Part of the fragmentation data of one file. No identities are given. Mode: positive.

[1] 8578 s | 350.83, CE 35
strong (>30%): 274.93 305.94 307.01 308.96 310.03 324.70 326.67 327.85 332.05 332.99 341.87 350.94
medium (5-30%): 278.10 290.98 307.90 322.68 325.64 347.45

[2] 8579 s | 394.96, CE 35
strong (>30%): 319.04 337.89 338.93 350.76 351.72 368.83 376.97 385.24 394.75
medium (5-30%): 276.05 321.99 322.79 334.04 353.94 366.79 369.72 371.34 376.11

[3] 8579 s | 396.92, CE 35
strong (>30%): 277.86 321.90 339.78 396.82
medium (5-30%): 278.84 320.99 336.06 340.97 351.64 352.85 353.87 355.00 355.78 370.78 373.78 378.31 378.97 387.48

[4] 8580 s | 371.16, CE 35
strong (>30%): 355.02 370.85
medium (5-30%): 296.94 311.14 314.40 326.88 327.81 328.78 329.85 342.92 344.18 344.93 347.19 347.88 352.29 353.04 360.70 362.01

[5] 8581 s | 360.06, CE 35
strong (>30%): 315.86 318.95 333.80 336.84 342.08 360.01
medium (5-30%): 287.92 288.77 301.28 315.22 316.99 317.93 334.58 348.27 354.02 354.81 355.82 357.33

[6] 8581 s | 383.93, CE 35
strong (>30%): 340.01 342.04 360.84 365.99 383.89
medium (5-30%): 293.11 309.91 311.06 327.12 340.88 356.93 357.81 359.09 359.88 365.31 372.50 373.79 374.67

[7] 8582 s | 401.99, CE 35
strong (>30%): 357.96 360.85 378.71 383.65 392.70 401.90
medium (5-30%): 311.11 328.96 329.92 335.18 345.97 359.18 360.04 373.75 375.76 376.66 384.28 390.91

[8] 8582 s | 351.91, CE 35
strong (>30%): 282.39 307.68 310.06 310.98 325.73 327.82 328.85 333.27 334.13 351.96
medium (5-30%): 289.87 292.16 294.15 308.94 323.63 326.95 341.88 343.20

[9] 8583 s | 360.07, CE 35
strong (>30%): 315.78 316.87 318.81 333.58 336.79 341.98 359.74
medium (5-30%): 285.47 286.89 288.02 290.85 293.13 299.97 303.93 331.93 334.65 340.96 347.67

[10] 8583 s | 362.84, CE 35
strong (>30%): 318.07 318.92 319.87 336.89 344.06 344.93 362.59
medium (5-30%): 246.04 287.96 289.02 291.05 302.15 304.18 305.19 321.93 334.74 339.76 353.67

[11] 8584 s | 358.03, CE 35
strong (>30%): 244.88 313.86 331.75 334.84 357.89
medium (5-30%): 114.88 132.87 226.64 269.99 283.27 286.94 287.98 316.75 329.39 339.30 340.07 346.32 352.52

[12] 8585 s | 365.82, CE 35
strong (>30%): 321.15 321.89 322.90 339.62 341.89 347.28 347.99 365.85
medium (5-30%): 276.03 277.84 295.04 306.10 307.19 323.99 324.95 326.89 337.54 340.95

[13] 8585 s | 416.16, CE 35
strong (>30%): 343.90 371.83 372.92 375.11 387.69 391.93 392.89 397.97 415.83
medium (5-30%): 327.29 328.06 341.79 342.90 346.56 370.96 373.89 389.97 406.85

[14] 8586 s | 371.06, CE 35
strong (>30%): 326.88 347.69 353.07 355.07 370.85
medium (5-30%): 296.92 311.20 312.38 313.14 326.25 328.05 329.03 329.98 342.82 344.83 361.01 365.54 366.88

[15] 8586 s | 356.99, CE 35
strong (>30%): 285.96 286.99 312.41 339.05 356.74
medium (5-30%): 268.05 268.99 285.02 294.83 301.38 313.10 315.01 315.72 328.73 329.75 332.97 333.89 341.23

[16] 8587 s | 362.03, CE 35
strong (>30%): 287.99 316.80 317.77 318.90 320.78 335.75 338.79 343.85
medium (5-30%): 245.11 289.04 289.97 305.63 319.96 333.77 334.65 336.67 341.80 351.43

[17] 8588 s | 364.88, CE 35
strong (>30%): 293.98 304.13 306.09 320.07 320.88 321.84 338.95 340.97 341.90 346.06 346.97 364.90
medium (5-30%): 290.98 322.81 337.86 354.93 355.98 359.83

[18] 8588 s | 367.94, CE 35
strong (>30%): 323.97 325.89 344.60 349.73 367.90
medium (5-30%): 176.91 279.83 293.78 295.98 297.83 311.91 326.98 329.14 341.59 343.05 345.75 358.28 362.82

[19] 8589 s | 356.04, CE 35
strong (>30%): 284.90 286.06 311.82 338.07 355.75
medium (5-30%): 267.00 267.90 313.08 314.98 327.75 329.64 332.09 332.83 337.45 339.98 343.80 345.81 346.97

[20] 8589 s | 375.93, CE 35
strong (>30%): 247.00 256.81 303.00 316.17 331.00 331.99 332.79 333.90 334.74 348.04 349.84 352.15 352.83 358.13 359.17 363.40 366.71 375.93

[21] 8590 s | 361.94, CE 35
strong (>30%): 290.03 305.23 316.96 317.87 318.95 335.71 338.85 344.13 361.93
medium (5-30%): 245.06 274.13 288.93 301.40 321.05 336.71 337.92 343.17 356.70

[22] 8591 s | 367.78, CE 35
strong (>30%): 279.85 294.93 295.94 297.84 323.04 323.90 325.92 326.85 338.88 341.96 342.94 343.92 344.87 349.01 349.73 361.52 362.81 367.93

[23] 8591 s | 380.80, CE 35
strong (>30%): 324.05 337.05 362.18 380.52
medium (5-30%): 291.13 307.96 319.07 320.95 322.86 336.11 338.00 339.03 339.75 351.84 352.82 354.76 356.78 363.02

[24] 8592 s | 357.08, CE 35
strong (>30%): 286.94 312.77 356.74
medium (5-30%): 267.07 269.02 270.95 284.90 285.82 301.03 315.86 329.45 330.73 331.81 332.91 333.80 338.99 347.69 354.38

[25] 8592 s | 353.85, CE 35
strong (>30%): 283.14 308.93 309.99 312.07 312.90 329.93 335.09 335.86 344.91 350.79 353.74
medium (5-30%): 279.27 281.96 293.33 295.99 310.89 327.81 330.76

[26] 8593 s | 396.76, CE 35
strong (>30%): 277.96 321.88 339.32 340.06 352.98 355.03 378.02 396.87
medium (5-30%): 305.95 321.00 322.87 323.80 336.09 352.04 356.07 372.65 378.98 386.85

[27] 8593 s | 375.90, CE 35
strong (>30%): 246.76 316.26 331.12 331.92 334.83 353.01 357.03 357.98 375.70
medium (5-30%): 302.17 311.15 312.06 332.89 347.85 349.89 351.06 352.18 359.00

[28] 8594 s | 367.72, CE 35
strong (>30%): 311.12 323.01 323.84 325.06 325.93 338.76 340.05 341.89 343.86 348.92 349.90 362.70 367.88
medium (5-30%): 280.04 293.92 295.01 297.84 305.79

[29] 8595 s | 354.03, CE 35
strong (>30%): 283.20 310.17 327.93 330.86 335.76 353.79
medium (5-30%): 263.84 279.96 282.01 311.17 311.98 312.97 327.12 328.91 329.87 342.47 344.85 350.22

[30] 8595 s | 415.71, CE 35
strong (>30%): 327.17 344.83 356.10 371.90 373.91 374.84 391.65 392.71 397.46 398.06 415.93
medium (5-30%): 342.89 345.91 356.87 369.93 370.79 372.93 388.99

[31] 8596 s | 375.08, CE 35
strong (>30%): 330.85 351.72 356.99 374.71
medium (5-30%): 301.13 303.00 303.96 305.91 315.19 316.15 331.85 333.00 333.98 347.05 348.69 349.86 365.71 370.60

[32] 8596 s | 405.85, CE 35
strong (>30%): 315.90 331.91 346.01 361.10 362.00 363.93 382.80 387.32 388.18 405.82
medium (5-30%): 317.05 332.99 333.87 341.30 344.84 349.92 380.07 381.84

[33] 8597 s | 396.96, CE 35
strong (>30%): 277.83 321.82 339.87 352.76 355.05 378.94 396.73
medium (5-30%): 320.74 322.97 337.25 338.31 340.95 351.95 354.04 355.93 371.83 373.20 394.42

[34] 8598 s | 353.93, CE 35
strong (>30%): 281.91 283.21 309.77 310.79 312.92 328.07 329.01 330.80 335.27 336.08 344.94 354.13
medium (5-30%): 279.98 300.95 326.12 327.29 337.05 351.00

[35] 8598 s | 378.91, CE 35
strong (>30%): 322.04 323.03 334.17 334.84 335.86 360.96 378.80
medium (5-30%): 247.89 265.99 266.98 303.73 308.57 319.25 336.89 350.72 353.47 355.64 367.05

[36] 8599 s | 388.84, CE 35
strong (>30%): 329.13 344.13 344.99 345.99 347.01 364.65 365.83 370.16 371.06 388.84
medium (5-30%): 316.00 317.03 319.08 327.88 330.04 347.92 362.83 379.65

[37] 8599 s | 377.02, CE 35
strong (>30%): 332.28 332.92 333.92 335.93 350.76 353.74 359.01 376.75
medium (5-30%): 289.95 302.22 304.20 319.16 320.97 334.80 349.17 351.79 367.15 371.83

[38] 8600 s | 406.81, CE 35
strong (>30%): 316.90 332.01 332.99 334.08 346.02 361.90 362.89 363.92 378.79 380.90 382.85 383.79 388.12 388.88 397.87 406.86
medium (5-30%): 380.15 397.05

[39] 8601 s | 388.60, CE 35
strong (>30%): 344.01 345.92 346.85 348.00 364.82 369.89 371.13 378.95 388.79
medium (5-30%): 298.05 313.61 315.63 317.10 317.94 328.95 330.99 344.80 361.95

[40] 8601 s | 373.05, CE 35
strong (>30%): 147.04 258.92 260.05 318.93 328.99 329.97 330.85 331.81 344.90 346.80 349.93 354.93 356.06 357.08 361.04 362.64 372.98
medium (5-30%): 347.89

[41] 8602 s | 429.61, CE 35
strong (>30%): 318.96 340.98 358.28 358.93 359.72
medium (5-30%): 342.08 356.99 370.96 384.10 384.82 385.85 388.17 402.69 403.87 406.83 410.97 411.87 429.86

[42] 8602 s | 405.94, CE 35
strong (>30%): 316.09 332.09 333.83 345.07 360.91 361.91 362.95 364.02 364.83 377.87 379.84 380.71 381.69 382.76 387.38 388.09 405.91
medium (5-30%): 347.08

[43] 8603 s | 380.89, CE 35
strong (>30%): 362.37 380.67
medium (5-30%): 290.98 308.86 320.87 323.91 324.98 336.19 336.87 337.96 338.99 351.73 352.81 354.78 357.84 363.19 371.84 378.97

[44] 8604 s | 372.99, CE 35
strong (>30%): 354.85 356.17 372.96
medium (5-30%): 146.97 242.04 259.15 260.03 299.97 303.20 312.07 313.23 317.19 328.84 329.90 331.86 346.81 349.87 362.70

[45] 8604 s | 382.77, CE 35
strong (>30%): 310.92 338.97 339.79 340.84 341.81 354.75 356.83 357.87 359.83 364.10 364.97 382.99
medium (5-30%): 291.83 337.43 338.08 356.06 379.50 381.22

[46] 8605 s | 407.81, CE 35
strong (>30%): 317.19 317.98 335.72 363.87 379.93 390.07 407.85
medium (5-30%): 334.00 336.97 348.02 351.44 363.01 365.82 366.93 381.60 383.76 389.05 397.90

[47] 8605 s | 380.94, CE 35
strong (>30%): 290.96 339.16 363.02 380.86
medium (5-30%): 262.98 307.01 323.07 324.94 336.18 337.03 337.98 340.06 352.67 353.86 354.88 355.82 357.71 361.94

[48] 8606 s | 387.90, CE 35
strong (>30%): 316.02 343.84 346.27 347.02 361.78 364.19 364.92 369.03 369.93 387.79
medium (5-30%): 258.76 269.06 270.82 310.91 314.02 327.38 345.00 360.38

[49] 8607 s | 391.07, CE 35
strong (>30%): 346.88 372.94 390.75
medium (5-30%): 149.06 316.85 317.90 318.88 329.06 346.19 347.89 349.90 362.83 364.11 367.88 368.78 372.21 373.87 376.06

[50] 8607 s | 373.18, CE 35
strong (>30%): 328.79 331.72 346.86 349.54 354.98 357.16
medium (5-30%): 299.24 301.05 301.72 313.04 314.98 330.00 344.66 347.73 361.00 362.87 364.17 370.42

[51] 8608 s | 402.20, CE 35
strong (>30%): 328.22 329.34 341.73 342.63 357.69 358.95 360.07 360.93 375.94 376.79 378.25 378.90 379.82 383.82 392.90
medium (5-30%): 325.92 345.36 366.39

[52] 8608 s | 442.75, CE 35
strong (>30%): 383.26 397.81 398.92 399.81 416.75 417.99 424.11 425.02 427.02 433.65 442.82
medium (5-30%): 321.84 329.05 368.92 369.90 401.03 401.82 419.92

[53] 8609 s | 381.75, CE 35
strong (>30%): 291.07 320.24 325.02 337.15 339.94 353.27 357.73 362.99 364.09 372.47 381.94
medium (5-30%): 235.02 314.27 322.98 324.14 337.98 338.88 355.81

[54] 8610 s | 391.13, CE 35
strong (>30%): 346.76 372.92 390.82
medium (5-30%): 148.97 166.84 317.91 347.83 348.79 350.03 362.94 363.89 364.85 365.85 367.11 367.87 376.76 380.39 381.79

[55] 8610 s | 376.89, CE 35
strong (>30%): 304.23 333.00 333.92 358.21 359.08 376.71
medium (5-30%): 247.99 303.13 305.05 316.02 317.08 331.86 335.09 335.93 348.80 352.97 353.94 367.55

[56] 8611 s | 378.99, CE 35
strong (>30%): 265.99 322.11 323.02 334.03 334.86 335.93 337.90 355.87 361.12 378.81
medium (5-30%): 267.00 303.95 304.89 306.84 336.96 350.80 352.95 360.31

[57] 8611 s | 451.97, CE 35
strong (>30%): 407.86 410.58 434.15 451.73
medium (5-30%): 377.97 378.76 379.84 386.22 392.90 408.89 423.59 425.68 426.74 428.90 433.32 435.00 441.25 442.29

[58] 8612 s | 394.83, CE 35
strong (>30%): 275.72 318.84 319.92 334.96 337.74 339.01 350.08 350.93 352.86 353.60 366.74 368.33 369.68 370.92 376.07 377.08 385.62 394.91

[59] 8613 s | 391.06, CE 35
strong (>30%): 367.85 372.75 390.72
medium (5-30%): 262.06 316.93 317.90 318.98 332.13 333.50 346.12 347.01 347.77 349.21 349.99 362.94 364.78 365.72 367.08

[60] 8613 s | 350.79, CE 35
strong (>30%): 275.05 275.97 276.92 290.00 292.14 305.95 306.88 307.89 309.08 322.88 324.74 326.03 326.93 327.76 331.92 332.95 340.68 351.02
